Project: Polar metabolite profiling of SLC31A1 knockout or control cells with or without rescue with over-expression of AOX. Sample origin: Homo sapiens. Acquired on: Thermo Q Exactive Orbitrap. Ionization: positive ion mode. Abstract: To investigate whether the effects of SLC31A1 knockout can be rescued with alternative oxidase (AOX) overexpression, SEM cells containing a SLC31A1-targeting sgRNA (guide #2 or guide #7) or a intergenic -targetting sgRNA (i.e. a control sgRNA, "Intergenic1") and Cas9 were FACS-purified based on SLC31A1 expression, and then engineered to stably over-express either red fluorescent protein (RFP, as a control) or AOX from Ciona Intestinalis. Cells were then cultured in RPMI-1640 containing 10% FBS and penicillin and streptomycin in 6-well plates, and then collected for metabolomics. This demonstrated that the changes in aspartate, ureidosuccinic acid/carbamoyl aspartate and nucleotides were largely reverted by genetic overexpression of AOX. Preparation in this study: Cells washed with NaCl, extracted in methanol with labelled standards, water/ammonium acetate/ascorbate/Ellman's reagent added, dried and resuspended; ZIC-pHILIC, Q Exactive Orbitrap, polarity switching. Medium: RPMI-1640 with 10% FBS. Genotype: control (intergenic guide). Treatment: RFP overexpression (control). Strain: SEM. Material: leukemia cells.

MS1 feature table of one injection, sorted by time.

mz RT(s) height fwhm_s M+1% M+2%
350.107 595 6.0e4 70 - -
416.139 595 5.8e4 50 - -
423.112 595 5.3e4 10 - -
360.091 595 4.3e4 18 - -
215.066 595 4.1e4 18 - -
174.040 597 3.3e5 21 - -
166.078 597 1.7e5 16 - -
368.117 597 1.6e5 42 - -
422.035 597 1.3e5 12 - -
490.140 597 1.2e5 19 - -
247.166 597 9.8e4 169 - -
791.148 597 8.4e4 12 - -
407.116 597 7.8e4 27 - -
378.101 597 7.8e4 74 - -
126.055 597 6.6e4 21 - -
253.067 597 6.6e4 22 - -
178.071 597 5.6e4 15 - -
215.055 598 3.4e5 13 - -
630.066 598 3.1e5 15 26 -
144.066 598 1.7e5 21 - -
260.053 598 1.1e5 9 - -
255.064 598 9.7e4 13 - -
351.091 598 9.4e4 27 - -
305.097 598 5.3e4 47 - -
458.149 598 4.6e4 12 - -
112.039 600 2.6e5 42 - -
428.082 600 2.2e5 27 - -
233.026 600 1.1e5 22 - -
168.065 600 1.1e5 21 - -
324.058 600 8.0e4 12 - -
202.071 600 6.8e4 31 - -
250.988 600 6.5e4 32 - -
630.146 600 5.6e4 14 - -
229.199 600 4.1e4 12 - -
615.149 601 1.7e5 10 - -
319.076 601 1.4e5 19 - -
380.117 601 1.3e5 46 - -
245.065 601 1.3e5 39 - -
278.123 601 9.4e4 9 - -
436.107 601 7.2e4 111 - -
